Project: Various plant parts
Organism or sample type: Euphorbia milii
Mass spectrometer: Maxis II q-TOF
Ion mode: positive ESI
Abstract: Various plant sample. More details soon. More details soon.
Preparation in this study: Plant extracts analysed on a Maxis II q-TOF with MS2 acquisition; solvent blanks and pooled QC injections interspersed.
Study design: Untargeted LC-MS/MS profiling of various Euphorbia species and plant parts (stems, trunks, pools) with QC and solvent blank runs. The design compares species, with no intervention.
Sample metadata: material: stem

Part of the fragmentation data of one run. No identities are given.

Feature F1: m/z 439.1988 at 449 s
208.097:15 304.058:64 306.063:19 398.167:19 416.185:349 417.187:71 418.184:138 439.200:999

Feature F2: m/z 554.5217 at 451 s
120.045:9 184.168:129 184.198:8 185.171:17 213.124:8 229.120:10 237.123:5 239.078:7 251.189:6 267.167:6 279.170:21 295.168:11 296.165:6 297.179:8 313.178:31 313.211:7 314.181:14 314.274:7 479.340:8 554.525:999

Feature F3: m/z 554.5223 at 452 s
184.168:110 185.172:17 313.178:12 479.348:5 554.526:999

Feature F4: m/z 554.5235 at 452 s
184.168:113 185.173:10 313.176:6 554.525:999

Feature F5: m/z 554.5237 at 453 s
184.169:118 185.171:12 554.525:999

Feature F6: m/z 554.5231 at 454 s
184.169:125 185.171:17 554.526:999

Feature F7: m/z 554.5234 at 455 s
184.169:122 185.171:15 313.178:9 554.525:999

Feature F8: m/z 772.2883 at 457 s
160.037:40 335.161:212 395.182:378 396.186:94 399.095:999 400.098:272 401.102:41 772.294:641

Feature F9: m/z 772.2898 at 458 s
160.037:51 335.161:188 395.182:366 396.186:102 399.094:999 400.098:262 772.293:541

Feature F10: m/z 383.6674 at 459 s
240.064:999 241.068:163 295.168:73 313.179:314 314.182:72

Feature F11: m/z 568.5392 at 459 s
184.169:211 185.172:32 385.379:9 568.541:999

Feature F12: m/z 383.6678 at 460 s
105.034:49 240.065:999 241.068:165 295.168:77 313.178:308 314.180:77

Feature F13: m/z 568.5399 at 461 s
184.170:150 185.173:18 385.379:10 568.544:999

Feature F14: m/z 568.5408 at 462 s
184.170:142 185.172:15 385.377:10 568.545:999

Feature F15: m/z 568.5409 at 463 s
184.170:133 185.172:14 385.377:8 568.544:999

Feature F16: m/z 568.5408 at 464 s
184.170:146 185.172:20 385.376:9 568.544:999

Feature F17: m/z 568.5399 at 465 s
184.170:118 185.173:14 385.378:9 568.544:999

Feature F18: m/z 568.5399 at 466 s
184.169:135 185.172:19 385.378:9 568.543:999

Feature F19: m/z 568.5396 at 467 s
184.169:153 185.172:22 385.378:9 568.543:999

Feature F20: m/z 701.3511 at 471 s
134.060:807 135.063:73 253.097:71 271.106:999 272.109:192 295.168:55 313.178:213 314.179:45 643.302:319 644.305:143

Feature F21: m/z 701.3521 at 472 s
134.060:710 135.063:64 253.094:45 271.107:999 272.109:170 295.167:56 313.179:219 314.180:45 643.302:388 644.306:181

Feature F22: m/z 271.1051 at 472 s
99.081:49 100.084:52 134.060:999 135.059:44 145.092:97 152.010:42 158.157:83 173.132:40 177.160:41 195.205:41 210.958:51 211.038:97 212.100:52 230.029:67 255.157:88

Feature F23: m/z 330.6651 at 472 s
134.060:999 135.063:87 271.106:125 313.178:125

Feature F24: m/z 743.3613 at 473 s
120.043:70 134.060:963 135.065:115 138.054:41 176.076:59 197.130:44 225.122:46 234.111:317 249.160:45 253.095:999 254.097:164 267.172:262 268.177:46 269.089:48 271.106:447 272.111:112 277.154:132 295.167:594 296.170:102 313.178:393 314.187:73 337.181:52 355.195:93 565.270:193 566.273:83 625.292:303 626.303:119 627.292:50 685.310:878 686.314:353 687.314:57

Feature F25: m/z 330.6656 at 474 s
134.060:999 135.062:93 271.107:114 295.168:55 313.178:116

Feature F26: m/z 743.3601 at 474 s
120.043:96 134.060:999 135.064:69 173.095:69 211.109:47 225.129:51 234.110:684 235.116:159 249.159:69 253.095:973 254.099:87 267.170:302 268.175:49 271.107:487 272.110:64 277.156:116 295.168:601 296.171:138 313.177:662 314.180:113 337.176:40 355.189:170 565.267:194 566.276:98 625.291:264 626.288:130 685.310:722 686.312:487 687.320:89

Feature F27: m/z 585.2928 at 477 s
134.060:999 135.063:62 147.115:63 159.080:98 201.125:50 213.126:53 229.120:87 241.120:91 251.177:62 253.094:122 254.096:43 255.135:42 269.188:182 271.106:288 272.105:50 279.172:153 295.172:67 297.184:149

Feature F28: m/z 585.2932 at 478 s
120.043:44 134.060:999 135.063:89 157.101:41 159.079:88 201.125:52 211.112:51 213.126:51 229.120:93 241.122:63 251.177:69 253.096:130 255.136:75 267.174:51 269.188:226 271.106:265 272.107:48 279.171:125 297.182:202 313.178:45

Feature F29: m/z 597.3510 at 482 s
79.055:69 95.090:112 107.049:461 149.095:742 150.096:59 161.056:63 163.113:53 171.079:74 171.117:149 183.115:69 197.093:104 207.113:54 211.112:85 217.122:64 219.135:66 223.108:67 225.132:55 225.166:70 235.112:62 237.126:101 238.126:59 239.108:113 239.178:74 249.163:245 253.123:104 267.174:459 268.174:97 273.112:69 277.158:286 295.168:999 295.206:95 296.174:82 313.181:224 314.186:81 355.189:81 443.258:68

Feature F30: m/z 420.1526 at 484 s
99.051:75 141.087:66 148.076:952 148.107:103 149.020:75 149.075:96 150.031:78 155.109:68 156.046:82 156.984:82 157.986:66 167.045:76 195.130:69 199.172:76 217.974:70 218.920:69 232.073:63 233.077:80 233.936:64 250.081:999 259.132:73 281.255:74 283.104:740 283.150:91 284.111:109 345.265:71 355.276:70 359.896:66 359.941:87 363.276:63 383.339:155 397.179:67 405.358:130 418.275:78 418.362:76 420.157:131

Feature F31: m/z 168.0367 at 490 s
86.063:150 86.900:102 89.065:127 107.040:135 109.000:420 109.077:85 114.987:131 125.090:219 126.050:110 134.171:114 149.076:125 150.065:106 150.938:62 151.014:577 151.090:229 152.013:491 152.191:94 168.037:999

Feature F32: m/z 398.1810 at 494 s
134.059:657 135.061:47 136.037:72 153.054:628 171.064:152 227.127:179 231.104:44 237.123:44 251.077:65 255.075:75 267.173:70 269.091:999 270.094:159 283.186:95 295.166:163 296.167:51 313.179:53

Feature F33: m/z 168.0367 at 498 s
89.061:235 107.048:65 109.068:114 110.059:58 111.048:84 124.047:62 124.085:61 124.103:79 125.082:123 126.090:128 139.106:67 140.033:69 141.089:41 149.023:66 149.985:62 150.068:64 151.011:999 151.052:95 151.088:84 152.014:101 152.098:58 168.037:436

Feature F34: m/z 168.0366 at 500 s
108.044:49 108.996:44 109.076:92 125.072:114 125.078:169 126.070:51 131.933:44 133.086:51 150.086:53 150.107:51 151.011:999 151.068:133 151.085:138 168.038:517

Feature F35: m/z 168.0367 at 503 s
82.039:65 84.066:116 91.987:111 105.930:57 109.098:95 124.074:70 125.092:268 127.070:98 127.085:97 131.085:55 150.070:328 150.119:73 151.011:999 151.043:155 151.085:103 151.105:136 152.013:59 168.039:601

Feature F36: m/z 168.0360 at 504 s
81.953:63 82.041:127 85.042:87 94.070:85 95.087:100 109.001:436 109.063:166 112.073:74 124.085:94 125.084:466 126.066:239 133.150:52 150.065:158 151.009:927 151.060:137 151.090:156 152.038:146 168.039:999

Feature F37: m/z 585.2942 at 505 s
134.060:999 135.063:115 271.107:503 272.110:86 297.181:55

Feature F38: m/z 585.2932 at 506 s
134.060:999 135.064:107 271.106:501 272.109:93 297.183:58

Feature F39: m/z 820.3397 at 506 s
120.044:53 134.060:106 267.172:112 269.091:999 270.094:159 295.168:163 313.177:50 388.128:53 432.214:78 820.343:92

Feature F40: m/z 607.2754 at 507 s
293.088:999 294.090:203 337.176:387 338.180:90 607.277:398
